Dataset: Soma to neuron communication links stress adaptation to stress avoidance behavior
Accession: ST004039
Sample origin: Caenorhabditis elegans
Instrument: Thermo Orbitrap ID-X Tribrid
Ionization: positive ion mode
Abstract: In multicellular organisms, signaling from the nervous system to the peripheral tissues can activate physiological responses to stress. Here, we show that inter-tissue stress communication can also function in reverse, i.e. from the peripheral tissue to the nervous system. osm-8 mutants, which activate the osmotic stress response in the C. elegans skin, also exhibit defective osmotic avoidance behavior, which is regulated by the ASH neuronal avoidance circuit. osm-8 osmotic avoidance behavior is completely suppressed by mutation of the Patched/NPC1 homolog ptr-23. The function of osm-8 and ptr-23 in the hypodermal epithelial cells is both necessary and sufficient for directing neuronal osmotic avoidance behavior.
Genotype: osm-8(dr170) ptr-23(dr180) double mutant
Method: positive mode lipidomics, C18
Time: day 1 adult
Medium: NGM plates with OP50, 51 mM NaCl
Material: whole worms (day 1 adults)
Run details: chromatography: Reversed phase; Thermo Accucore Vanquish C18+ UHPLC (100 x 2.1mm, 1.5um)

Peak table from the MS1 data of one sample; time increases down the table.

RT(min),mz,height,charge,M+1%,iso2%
3.86,898.5434,2.7e5,-,-,-
3.86,882.0618,2.6e5,-,-,-
3.86,299.2580,2.6e5,-,-,-
3.86,628.4994,2.4e5,-,-,-
3.86,706.4657,2.4e5,-,-,-
3.86,608.3553,1.7e5,-,-,-
3.86,456.4045,1.6e5,-,-,-
3.86,752.4860,1.5e5,-,-,-
3.89,704.4494,7.1e5,1,39,-
3.89,838.5228,7.0e5,1,47,-
3.89,938.5767,5.2e5,2,105,-
3.89,796.9873,3.9e5,2,121,-
3.89,896.5623,3.9e5,1,54,-
3.89,650.4394,3.5e5,1,43,-
3.89,626.0533,3.4e5,3,115,-
3.89,454.3890,3.2e5,-,-,-
3.89,592.7147,2.5e5,-,-,-
3.89,675.4424,1.9e5,-,-,-
3.89,444.4045,1.6e5,-,-,-
3.91,1069.6814,6.8e5,1,51,37
3.91,794.4969,4.2e5,1,50,-
3.91,900.5592,3.1e5,1,64,-
3.91,536.3439,2.9e5,-,-,-
3.94,854.0029,4.9e5,2,95,-
3.94,826.5229,4.3e5,1,49,-
3.94,889.0697,4.2e5,2,68,-
3.94,803.9950,3.8e5,2,113,-
3.94,584.4732,3.6e5,-,-,-
3.94,256.2634,2.7e5,-,-,-
3.94,569.6711,2.1e5,3,101,-
3.94,890.5740,1.9e5,-,-,-
3.94,973.1419,1.7e5,2,84,-
3.97,986.1315,7.6e5,2,113,-
3.97,657.7567,6.6e5,3,133,-
3.97,828.5383,5.5e5,1,58,-
3.97,714.1387,4.5e5,3,202,-
3.97,1071.2066,3.9e5,-,-,-
3.97,493.8203,3.3e5,-,-,-
3.97,832.5117,3.1e5,1,59,-
3.97,536.1068,2.3e5,-,-,-
3.97,782.4969,2.0e5,-,-,-
3.97,536.3579,1.5e5,-,-,-
3.99,676.4181,9.0e5,1,39,-
3.99,678.4346,6.1e5,1,37,-
3.99,832.5335,5.6e5,1,53,-
3.99,858.5490,4.7e5,-,-,-
3.99,592.3967,3.3e5,-,-,-
3.99,554.1757,3.0e5,-,-,-
3.99,454.3679,2.9e5,-,-,-
3.99,762.4910,2.9e5,1,34,59
3.99,427.3029,2.4e5,-,-,-
3.99,776.5069,2.4e5,-,-,-
3.99,371.1011,1.8e5,-,-,-
4.02,660.4234,9.2e5,1,44,-
4.02,622.4079,7.3e5,1,33,-
4.02,878.5539,5.6e5,1,49,-
4.02,632.3917,4.2e5,-,-,-
4.02,540.4469,3.8e5,1,38,-
4.02,715.4741,3.0e5,-,-,-
4.02,387.3104,3.0e5,-,-,-
4.02,422.3475,2.1e5,-,-,-
4.02,431.3153,1.9e5,-,-,-
4.02,702.4714,1.9e5,-,-,-
4.02,790.5224,1.9e5,-,-,-
4.02,906.5702,1.8e5,-,-,-
4.04,870.5486,1.5e6,1,53,-
4.04,550.3865,9.7e5,-,-,-
4.04,452.3134,5.8e5,-,-,-
4.04,353.3413,5.0e5,-,-,-
4.04,566.3445,3.0e5,-,-,-
4.04,821.5164,2.4e5,-,-,-
4.04,417.3359,1.7e5,-,-,-
4.07,726.4702,1.4e6,1,38,-
4.07,496.4206,4.2e5,-,-,-
4.07,476.3192,3.6e5,-,-,-
4.07,347.2943,1.9e5,-,-,-
4.09,951.1287,1.8e6,2,105,-
4.09,559.3951,1.7e6,1,31,-
4.09,852.5379,1.5e6,1,56,-
4.09,453.3184,1.5e6,1,19,-
4.09,413.3260,1.3e6,1,24,-
4.09,331.2055,1.2e6,-,-,-
4.09,634.4219,1.1e6,3,131,-
4.09,501.3421,1.0e6,1,39,-
4.09,814.5229,8.9e5,1,49,-
4.09,441.3209,8.8e5,-,-,-
4.09,588.4469,8.5e5,1,26,-
4.09,431.3365,7.5e5,-,-,-
4.09,1069.6814,7.3e5,1,58,37
4.09,535.3443,5.3e5,2,57,-
4.09,476.3943,5.0e5,-,-,-
4.09,476.0679,3.9e5,2,76,-
4.09,602.4624,3.5e5,-,-,-
4.09,544.3840,3.5e5,-,-,-
4.09,384.3471,3.1e5,-,-,-
4.09,440.4096,2.7e5,-,-,-
4.09,381.2996,2.7e5,-,-,-
4.09,770.4964,2.5e5,-,-,-
4.09,808.5122,2.3e5,-,-,-
4.09,560.4154,2.0e5,-,-,-
4.09,778.5223,1.6e5,-,-,-
4.12,578.0393,1.8e6,3,111,-
4.12,820.5123,4.8e5,-,-,-
4.12,831.5215,3.5e5,-,-,-
4.12,504.3060,3.4e5,-,-,-
4.12,580.3600,3.3e5,-,-,-
4.12,442.3889,2.3e5,-,-,-
4.12,882.5478,2.2e5,-,-,-
4.12,898.5782,1.5e5,1,57,-
4.14,700.4545,1.7e6,1,46,-
4.14,676.4545,1.2e6,1,47,-
4.14,872.5632,7.6e5,1,49,-
4.14,728.4864,6.5e5,1,50,-
4.14,452.3944,4.0e5,-,-,-
4.14,816.5386,3.7e5,1,61,-
4.14,498.4515,1.6e5,-,-,-
4.17,840.5166,1.5e6,1,63,-
4.17,900.5341,1.3e6,1,52,-
4.17,1133.7208,6.5e5,1,61,26
4.17,450.7709,5.6e5,2,39,-
4.17,567.3639,4.9e5,2,89,-
4.17,508.3395,4.5e5,-,-,-
4.17,862.5054,2.4e5,-,-,-
4.17,844.5697,2.0e5,-,-,-
4.17,802.5015,1.7e5,-,-,-
4.17,664.4182,1.7e5,-,-,-
4.19,860.5644,4.2e5,1,56,-
4.19,509.3443,4.1e5,-,-,-
4.19,750.4908,3.2e5,-,-,-
4.19,1080.1661,3.2e5,2,126,-
4.19,504.3894,3.1e5,-,-,-
4.19,720.4461,3.0e5,-,-,-
4.19,880.5084,2.9e5,1,54,-
4.19,738.4701,2.9e5,1,46,-
4.19,880.5685,1.9e5,1,54,-
4.19,1081.6707,1.6e5,-,-,-
4.22,846.5489,5.9e5,1,55,21
4.22,721.1150,1.9e5,-,-,-
4.22,408.3682,1.9e5,-,-,-
4.22,395.3516,1.8e5,-,-,-
4.24,868.0596,9.7e5,-,-,-
4.24,434.0321,3.6e5,-,-,-
4.24,433.7812,3.4e5,2,55,-
4.24,778.5020,2.6e5,-,-,-
4.24,606.4123,1.8e5,-,-,-
4.24,347.2262,1.8e5,-,-,-
4.27,521.6570,1.1e6,3,94,-
4.27,720.7805,3.5e5,-,-,-
4.27,415.3205,3.3e5,-,-,-
4.27,758.4968,3.2e5,1,32,-
4.27,538.3866,3.1e5,-,-,-
4.27,702.4704,2.9e5,1,52,-
4.27,802.5224,1.6e5,-,-,-
4.27,313.2736,1.5e5,-,-,-
4.30,480.3447,1.3e6,-,-,-
4.30,606.3761,4.8e5,1,42,-
4.30,1081.1689,2.5e5,-,-,-
4.30,938.5762,2.4e5,2,114,-
4.30,733.5120,2.3e5,-,-,-
4.30,862.5608,1.8e5,-,-,-
4.30,606.6506,1.5e5,-,-,-
4.30,622.3709,1.5e5,-,-,-
4.32,834.5277,1.1e6,1,59,-
4.32,796.5120,7.4e5,1,53,-
4.32,840.5383,5.6e5,1,55,-
4.32,830.5537,5.3e5,-,-,-
4.32,1127.7206,4.4e5,2,102,-
4.32,842.5539,4.3e5,1,51,-
4.32,752.1493,4.2e5,3,132,-
4.32,995.5922,3.1e5,2,122,-
4.32,792.5381,2.5e5,1,54,-
4.32,718.4651,2.3e5,1,56,-
4.32,564.3638,2.1e5,-,-,-
4.32,804.5381,2.1e5,-,-,-
4.32,704.4863,1.8e5,-,-,-
4.32,808.5317,1.6e5,3,167,-
4.35,816.5171,4.9e5,1,60,-
4.35,608.3923,3.6e5,-,-,-
4.35,398.3991,3.1e5,-,-,-
4.35,564.6146,2.8e5,-,-,-
4.35,606.9014,2.4e5,-,-,-
4.35,664.0641,1.9e5,3,152,-
4.35,664.4547,1.9e5,-,-,-
4.37,654.3318,6.9e5,1,31,-
4.37,269.1747,2.0e5,-,-,-
4.40,399.3103,1.3e6,1,28,-
4.40,444.3683,6.3e5,-,-,-
4.40,421.2922,2.8e5,-,-,-
4.40,945.5843,2.7e5,2,107,-
4.40,831.5576,2.5e5,-,-,-
4.40,1030.1574,2.3e5,2,121,-
4.40,287.1852,2.2e5,-,-,-
4.40,858.5833,2.0e5,1,65,-
4.40,431.3840,1.9e5,-,-,-
4.40,804.5172,1.9e5,1,45,-
4.40,661.4150,1.8e5,-,-,-
4.40,753.4889,1.6e5,-,-,-
4.42,874.5801,5.4e5,1,59,-
4.42,496.3396,5.2e5,-,-,-
4.42,776.5433,2.1e5,-,-,-
4.42,782.4976,1.8e5,-,-,-
4.45,822.5281,5.2e5,1,52,-
4.45,468.4045,1.6e5,-,-,-
4.50,860.5429,1.7e6,1,58,-
4.50,766.5015,6.3e5,1,54,-
4.50,884.5642,6.1e5,1,52,-
4.50,646.4072,4.1e5,1,31,-
4.50,488.3110,3.2e5,-,-,-
4.55,740.4857,7.1e5,1,40,-
4.55,856.5683,5.7e5,1,57,-
4.55,803.5627,3.2e5,-,-,-
4.55,754.5014,1.8e5,-,-,-
4.55,326.3052,1.6e5,-,-,-
4.57,496.3395,8.7e5,1,38,-
4.57,1092.7180,7.7e5,2,132,-
4.57,728.8142,6.7e5,3,161,-
4.57,784.5122,5.6e5,1,44,-
4.57,444.3682,4.3e5,-,-,-
4.57,340.3572,3.6e5,-,-,-
4.57,546.8625,3.2e5,2,80,-
4.57,792.5180,2.5e5,1,60,-
4.57,834.5490,1.6e5,-,-,-
4.57,353.3050,1.5e5,-,-,-
4.60,382.3678,1.8e6,-,-,-
4.60,842.5321,1.4e6,1,51,-
4.60,672.4323,1.3e6,3,99,-
4.60,399.3103,1.3e6,1,27,-
4.60,854.5537,1.1e6,1,54,-
4.60,818.5540,1.0e6,1,43,-
4.60,810.5276,6.2e5,1,49,-
4.60,676.9332,4.8e5,2,83,-
4.60,673.4354,4.5e5,-,-,-
4.60,547.1133,4.0e5,2,35,-
4.60,504.5758,3.8e5,2,89,-
4.60,421.2924,3.6e5,-,-,-
4.60,1352.8593,3.0e5,1,97,-
4.60,886.5788,2.7e5,-,-,-
4.60,404.0627,2.4e5,-,-,-
4.60,673.7693,1.8e5,-,-,-
4.62,504.8266,5.0e5,-,-,-
4.62,404.2641,4.6e5,1,21,-
4.65,474.3133,1.0e6,1,34,-
4.65,519.3709,7.4e5,1,33,-
4.65,561.4178,3.2e5,-,-,-
4.65,742.5023,3.1e5,1,46,-
4.65,532.3660,2.6e5,-,-,-
4.65,1222.2568,2.5e5,-,-,-
4.65,491.3400,2.2e5,-,-,-
4.65,814.8389,1.7e5,-,-,-
4.65,815.5065,1.6e5,-,-,-
4.67,902.3940,9.0e5,1,56,-
4.67,812.5435,8.6e5,1,46,-
4.67,802.5593,6.1e5,-,-,-
4.67,768.5172,2.7e5,-,-,-
4.67,760.5123,2.6e5,1,52,-
4.67,885.3668,2.3e5,-,-,-
4.67,930.4254,2.2e5,1,62,-
4.70,628.1946,2.9e5,-,-,-
4.70,775.5310,2.1e5,-,-,-
4.73,456.4045,2.1e5,-,-,-
4.73,390.2122,1.8e5,-,-,-
4.75,786.5279,3.6e5,1,49,-
4.75,815.1733,2.6e5,-,-,-
4.78,673.1010,8.8e5,-,-,-
4.78,457.2866,3.1e5,-,-,-
4.78,846.8764,2.9e5,-,-,-
4.78,635.4097,2.7e5,-,-,-
4.78,1269.8116,2.4e5,2,77,-
4.78,635.6601,2.0e5,-,-,-
4.78,847.2105,1.9e5,-,-,-
4.78,823.5676,1.8e5,-,-,-
4.78,1221.7552,1.5e5,1,107,-
4.80,818.5327,1.2e6,1,53,-
4.80,616.0498,1.0e6,3,115,-
4.80,780.5171,9.3e5,1,38,-
4.80,782.5323,4.8e5,-,-,-
4.80,462.5400,3.1e5,-,-,-
4.80,462.2893,2.5e5,-,-,-
4.80,1080.1659,1.8e5,-,-,-
4.80,813.5112,1.5e5,-,-,-
4.80,611.6317,1.5e5,-,-,-
4.83,798.5277,1.6e6,1,46,-
4.83,676.9332,8.1e5,2,67,-
4.83,816.5745,6.1e5,1,64,-
4.83,840.5161,5.5e5,1,62,-
4.83,1352.8599,3.8e5,1,92,57
4.83,1137.1811,3.0e5,2,107,-
4.83,395.3882,2.9e5,-,-,-
4.83,1416.8982,2.1e5,1,85,-
4.83,758.4565,2.1e5,3,105,-
4.83,1171.7465,1.7e5,2,120,-
4.83,845.5735,1.7e5,-,-,-
4.85,708.9529,6.4e5,2,63,-
4.85,820.5114,3.8e5,1,52,-
4.85,762.5278,3.5e5,1,47,-
4.85,397.1831,2.6e5,-,-,-
4.85,425.2143,2.2e5,-,-,-
4.85,381.1882,2.2e5,-,-,-
4.85,367.1726,2.1e5,-,-,-
4.85,369.1883,2.1e5,-,-,-
4.85,864.5133,2.0e5,-,-,-
4.85,345.1519,1.9e5,-,-,-
4.85,297.2787,1.8e5,-,-,-
4.85,844.5701,1.8e5,-,-,-
4.88,832.5697,1.1e6,1,49,-
4.88,592.3599,9.7e5,2,59,-
4.88,1183.7124,9.5e5,1,65,58
4.88,336.2016,4.4e5,-,-,-
4.88,380.2277,4.4e5,-,-,-
4.88,385.1832,3.2e5,-,-,-
4.88,341.1569,3.2e5,-,-,-
4.88,449.3373,2.9e5,-,-,-
4.88,329.1569,2.9e5,-,-,-
4.88,295.1151,2.8e5,-,-,-
4.88,339.1413,2.5e5,-,-,-
4.88,357.1518,2.4e5,-,-,-
4.88,441.2093,2.1e5,-,-,-
4.88,283.1150,2.0e5,-,-,-
4.88,884.5397,2.0e5,-,-,-
4.88,803.5424,1.9e5,-,-,-
4.88,343.1728,1.8e5,-,-,-
4.88,831.5202,1.7e5,-,-,-
4.88,454.2645,1.7e5,-,-,-
4.88,369.1519,1.6e5,-,-,-
4.88,352.1965,1.6e5,-,-,-
4.88,413.1781,1.6e5,-,-,-
4.88,377.2284,1.5e5,-,-,-
4.90,521.2905,9.0e5,1,38,72
4.90,417.2899,3.2e5,-,-,-
4.90,313.1627,1.7e5,-,-,-
4.90,485.3141,1.5e5,-,-,-
4.93,379.3181,1.5e6,1,21,-
4.93,402.3940,1.1e6,-,-,-
4.93,279.3045,1.0e6,1,23,-
4.93,357.3362,1.0e6,1,26,-
4.93,455.3342,9.8e5,1,25,-
4.93,297.3151,5.3e5,-,-,-
4.93,339.3256,4.6e5,-,-,-
4.93,413.3048,3.7e5,-,-,-
4.93,552.4021,2.9e5,-,-,-
4.93,478.4099,2.7e5,-,-,-
4.93,888.5959,2.2e5,-,-,-
4.93,1087.1733,2.1e5,2,131,-
4.95,862.5588,1.4e6,1,54,-
4.95,295.2995,9.5e5,1,20,-
4.95,415.3417,5.6e5,-,-,-
4.95,450.3788,4.8e5,-,-,-
4.95,355.3206,3.3e5,-,-,-
4.95,433.3521,3.2e5,-,-,-
4.95,400.3784,3.1e5,-,-,-
4.95,377.3026,1.7e5,-,-,-
4.95,887.5830,1.6e5,-,-,-
4.98,360.2321,7.9e5,1,28,-
4.98,284.2947,7.9e5,-,-,-
4.98,1088.1769,2.1e5,-,-,-
5.00,774.5277,5.0e5,-,-,-
5.03,800.5436,1.0e6,1,46,-
5.03,480.3447,4.7e5,-,-,-
5.03,412.4147,2.8e5,-,-,-
5.03,756.5170,2.3e5,-,-,-
5.03,803.5065,1.5e5,-,-,-
5.05,790.5226,2.9e5,1,44,-
5.05,458.3263,1.7e5,-,-,-
5.08,529.3441,3.1e5,-,-,-
5.08,300.1805,2.2e5,-,-,-
5.08,770.5327,2.1e5,1,52,-
5.08,492.4044,2.0e5,-,-,-
5.08,358.2223,1.9e5,-,-,-
5.10,510.3552,1.7e6,1,30,-
5.10,814.5591,1.5e6,1,46,-
5.10,399.3256,3.0e5,-,-,-
5.10,789.5469,2.7e5,-,-,-
5.10,870.5851,1.9e5,1,46,-
5.13,432.3318,4.3e5,1,29,-
5.13,482.3604,3.9e5,-,-,-
5.13,261.1485,1.5e5,-,-,-
5.16,806.5334,1.0e6,1,50,-
5.16,776.5434,7.4e5,1,45,12
5.16,844.5482,7.2e5,1,62,-
5.16,858.5846,2.1e5,1,52,-
5.16,386.2536,1.8e5,-,-,-
5.18,716.4005,9.4e5,1,54,11
5.18,744.4320,9.1e5,1,51,13
5.18,788.5435,4.9e5,-,-,-
5.18,617.9079,4.4e5,2,46,-
5.18,823.2069,4.3e5,3,116,-
5.18,1234.3071,3.3e5,2,118,-
5.18,618.1587,2.8e5,-,-,-
5.18,280.1623,2.6e5,-,-,-
5.18,721.3561,2.1e5,1,44,-
5.18,617.6569,2.0e5,-,-,-
5.18,786.4784,1.5e5,-,-,-
5.21,1149.7337,8.8e5,2,134,-
5.21,766.8245,7.6e5,3,128,-
5.21,575.3703,4.8e5,2,90,-
5.21,757.4270,4.2e5,1,46,-
5.21,868.5693,3.8e5,1,55,-
5.21,393.2905,3.4e5,-,-,-
5.21,575.6212,2.9e5,2,73,-
5.21,494.5277,1.6e5,-,-,-
